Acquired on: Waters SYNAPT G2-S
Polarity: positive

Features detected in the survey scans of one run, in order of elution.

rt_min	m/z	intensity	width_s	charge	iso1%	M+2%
2.99	650.1670	4.2e3	38	-	-	-
2.99	413.2649	4.0e3	30	-	-	-
2.99	169.1337	4.0e3	136	-	-	-
2.99	552.2776	3.6e3	17	-	-	-
2.99	126.0222	3.4e3	26	-	-	-
2.99	516.2991	3.2e3	16	-	-	-
2.99	693.1615	2.9e3	47	-	-	-
2.99	521.2711	2.9e3	42	-	-	-
2.99	420.2198	2.7e3	16	-	-	-
2.99	502.2582	2.7e3	26	-	-	-
2.99	352.1569	2.6e3	21	-	-	-
2.99	770.5071	2.5e3	21	-	-	-
2.99	199.1482	2.4e3	21	-	-	-
2.99	628.1765	2.4e3	16	-	-	-
2.99	354.1733	2.4e3	21	-	-	-
2.99	632.4040	2.4e3	30	-	-	-
2.99	596.2065	2.3e3	21	-	-	-
2.99	681.3428	2.2e3	25	-	-	-
2.99	197.1306	1.9e3	21	-	-	-
2.99	213.1632	1.9e3	30	-	-	-
2.99	159.0081	1.9e3	25	-	-	-
2.99	141.0700	1.9e3	38	-	-	-
2.99	295.2050	1.8e3	16	-	-	-
2.99	208.0633	1.8e3	17	-	-	-
2.99	225.1630	1.7e3	33	-	-	-
2.99	677.1865	1.6e3	25	-	-	-
2.99	241.1579	1.5e3	26	-	-	-
2.99	237.1619	1.4e3	25	-	-	-
2.99	702.3017	1.3e3	21	-	-	-
2.99	171.1164	1.2e3	30	-	-	-
2.99	463.3051	1.2e3	26	-	-	-
3.05	484.2484	3.3e3	42	-	-	-
3.05	344.2791	2.9e3	12	-	-	-
3.05	642.3596	2.8e3	30	-	-	-
3.05	159.1171	2.3e3	17	-	-	-
3.05	572.3757	1.9e3	21	-	-	-
3.05	395.2543	1.6e3	16	-	-	-
3.05	551.6297	1.5e3	114	-	-	-
3.05	751.1187	1.5e3	63	-	-	-
3.11	183.1145	5.3e3	30	-	-	-
3.11	289.0329	5.0e3	21	-	-	-
3.11	792.5512	2.7e3	21	-	-	-
3.11	273.0594	2.4e3	17	-	-	-
3.11	708.1281	2.2e3	80	-	-	-
3.11	328.2062	1.6e3	46	-	-	-
3.11	342.2628	1.6e3	17	-	-	-
3.11	762.5026	1.4e3	30	-	-	-
3.19	552.3999	3.0e3	22	-	-	-
3.19	538.1624	1.3e3	160	-	-	-
3.25	547.2216	6.8e3	22	-	-	-
3.25	550.3840	4.7e3	30	-	-	-
3.25	531.2459	4.4e3	21	-	-	-
3.25	538.3844	4.2e3	26	-	-	-
3.25	239.1480	1.1e3	30	-	-	-
3.25	120.0810	1.1e3	47	-	-	-
3.34	503.2516	4.5e3	35	-	-	-
3.34	487.2774	4.3e3	14	-	-	-
3.34	444.3651	3.6e3	26	-	-	-
3.34	507.2466	3.5e3	21	-	-	-
3.34	523.2208	3.1e3	21	-	-	-
3.34	781.1472	2.2e3	156	-	-	-
3.34	363.2158	2.0e3	33	-	-	-
3.34	528.3422	1.7e3	35	-	-	-
3.34	357.0670	1.5e3	219	-	-	-
3.34	627.4657	1.4e3	21	-	-	-
3.34	828.5137	1.4e3	38	-	-	-
3.40	616.3440	5.7e3	30	1	30	-
3.40	131.0020	4.9e3	12	-	-	-
3.40	191.0226	4.5e3	12	-	-	-
3.40	485.2620	4.2e3	26	-	-	-
3.40	786.5991	2.2e3	38	-	-	-
3.40	316.2482	1.7e3	33	-	-	-
3.40	465.2634	1.6e3	47	-	-	-
3.40	547.3264	1.3e3	26	-	-	-
3.40	653.4127	1.1e3	30	-	-	-
3.48	440.3358	6.5e3	30	1	31	-
3.48	508.3377	3.8e3	26	-	-	-
3.48	119.0355	3.6e3	21	-	-	-
3.48	592.2532	3.3e3	33	-	-	-
3.48	515.3110	3.3e3	25	-	-	-
3.48	594.3074	3.0e3	35	-	-	-
3.48	623.4359	2.7e3	21	-	-	-
3.48	780.1488	2.5e3	161	-	-	-
3.48	258.1103	1.8e3	30	-	-	-
3.48	618.2624	1.2e3	38	-	-	-
3.54	125.0001	4.6e3	38	-	-	-
3.54	497.3044	4.6e3	26	-	-	-
3.54	552.2369	4.3e3	17	1	34	-
3.54	508.3733	3.9e3	25	-	-	-
3.54	450.2670	2.3e3	21	-	-	-
3.54	619.2740	1.7e3	56	-	-	-
3.54	239.1052	1.7e3	38	-	-	-
3.54	594.2477	1.4e3	17	-	-	-
3.54	430.0881	1.0e3	52	-	-	-
3.60	416.3355	6.6e3	30	1	31	-
3.60	574.2191	2.2e3	35	-	-	-
3.60	616.2513	1.1e3	21	-	-	-
3.60	237.1603	1.1e3	51	-	-	-
3.60	577.3651	1.0e3	33	-	-	-
3.60	343.2969	1.0e3	38	-	-	-
3.68	482.3597	6.3e3	26	1	26	-
3.68	508.2812	6.1e3	30	-	-	-
3.68	548.2735	5.0e3	47	-	-	-
3.68	414.3203	4.8e3	47	-	-	-
3.68	191.0486	2.5e3	26	-	-	-
3.68	415.0356	2.1e3	156	-	-	-
3.68	321.0592	1.6e3	30	-	-	-
3.68	386.2764	1.5e3	35	-	-	-
3.68	496.3083	1.3e3	26	-	-	-
3.68	158.1177	1.3e3	21	-	-	-
3.68	342.0171	9.4e2	50	-	-	-
3.75	484.2811	7.2e3	30	1	28	-
3.75	332.2418	6.5e3	38	-	-	-
3.75	468.3073	5.3e3	30	-	-	-
3.75	602.2029	4.0e3	43	-	-	-
3.75	625.5170	2.7e3	43	-	-	-
3.75	362.2765	1.6e3	17	-	-	-
3.75	579.2058	1.4e3	38	-	-	-
3.75	221.0842	1.3e3	165	-	-	-
3.75	459.4737	1.0e3	25	-	-	-
3.75	636.2431	1.0e3	30	-	-	-
3.83	524.2727	6.0e3	38	-	-	-
3.83	558.2345	4.3e3	38	-	-	-
3.83	808.5084	2.2e3	35	-	-	-
3.83	528.3086	2.0e3	38	-	-	-
3.83	412.3043	1.9e3	54	-	-	-
3.83	810.5229	1.4e3	21	-	-	-
3.83	477.2273	1.1e3	33	-	-	-
3.89	339.2886	6.6e3	30	1	23	-
3.89	518.2617	6.3e3	33	-	-	-
3.89	462.2974	5.6e3	21	1	22	-
3.89	500.2754	5.5e3	30	1	28	-
3.89	599.5012	5.2e3	25	1	41	-
3.89	612.2944	4.7e3	42	1	23	-
3.89	556.2187	2.6e3	30	-	-	-
3.89	486.5019	1.9e3	144	-	-	-
3.89	195.1139	1.6e3	26	-	-	-
3.89	812.5467	1.3e3	51	-	-	-
3.89	167.1542	1.1e3	26	-	-	-
3.97	516.2456	4.0e3	30	-	-	-
3.97	388.3048	3.6e3	25	-	-	-
3.97	337.2733	3.0e3	30	-	-	-
3.97	538.2300	2.1e3	21	-	-	-
3.97	537.1640	1.8e3	144	-	-	-
3.97	812.5329	1.2e3	21	-	-	-
3.97	566.2574	1.1e3	47	-	-	-
4.03	556.2800	5.4e3	26	-	-	-
4.03	650.2488	5.3e3	21	1	33	-
4.03	578.2033	5.0e3	38	-	-	-
4.03	506.2621	4.7e3	21	-	-	-
4.03	542.2583	4.4e3	30	-	-	-
4.03	381.2501	4.3e3	63	-	-	-
4.03	562.2299	3.9e3	33	-	-	-
4.03	433.2313	3.5e3	12	-	-	-
4.03	386.2874	3.4e3	26	-	-	-
4.03	498.2555	2.7e3	16	-	-	-
4.03	288.2158	2.5e3	35	-	-	-
4.03	493.2024	2.2e3	21	-	-	-
4.03	282.2784	2.2e3	30	-	-	-
4.03	845.6938	1.9e3	30	-	-	-
4.03	532.3322	1.9e3	30	-	-	-
4.03	554.2021	1.9e3	17	-	-	-
4.03	490.2906	1.7e3	25	-	-	-
4.03	806.5548	1.6e3	42	-	-	-
4.03	505.2325	1.5e3	38	-	-	-
4.03	575.5017	1.5e3	16	-	-	-
4.09	267.0585	6.8e3	21	-	-	-
4.09	305.0144	6.5e3	21	-	-	-
4.09	320.9884	6.3e3	21	-	-	-
4.09	548.3098	5.5e3	26	1	19	-
4.09	503.2519	5.5e3	21	-	-	-
4.09	771.1607	5.2e3	16	-	-	-
4.09	523.2210	5.1e3	26	-	-	-
4.09	501.2349	5.1e3	26	-	-	-
4.09	820.5227	4.9e3	26	1	54	-
4.09	609.2977	4.7e3	26	-	-	-
4.09	289.0394	3.9e3	21	-	-	-
4.09	280.0958	3.9e3	160	-	-	-
4.09	798.5331	3.3e3	26	-	-	-
4.09	521.2799	3.2e3	52	1	52	-
4.09	828.5503	3.1e3	16	-	-	-
4.09	609.3161	2.6e3	25	-	-	-
4.09	452.2760	2.6e3	38	-	-	-
4.09	588.3392	2.6e3	33	-	-	-
4.09	822.5344	2.5e3	25	-	-	-
4.09	457.2313	2.4e3	25	-	-	-
4.09	540.3034	2.4e3	25	-	-	-
4.09	586.2280	2.3e3	43	-	-	-
4.09	365.2768	2.3e3	30	-	-	-
4.09	824.5500	2.1e3	43	-	-	-
4.09	327.0667	2.0e3	16	-	-	-
4.09	112.8962	2.0e3	35	-	-	-
4.09	817.6665	1.9e3	21	-	-	-
4.09	563.0695	1.9e3	16	-	-	-
4.09	409.2806	1.9e3	21	-	-	-
4.09	818.5058	1.9e3	25	-	-	-
4.09	284.1371	1.7e3	21	-	-	-
4.09	831.6777	1.7e3	26	-	-	-
4.09	634.2685	1.6e3	16	-	-	-
4.09	473.2053	1.6e3	38	-	-	-
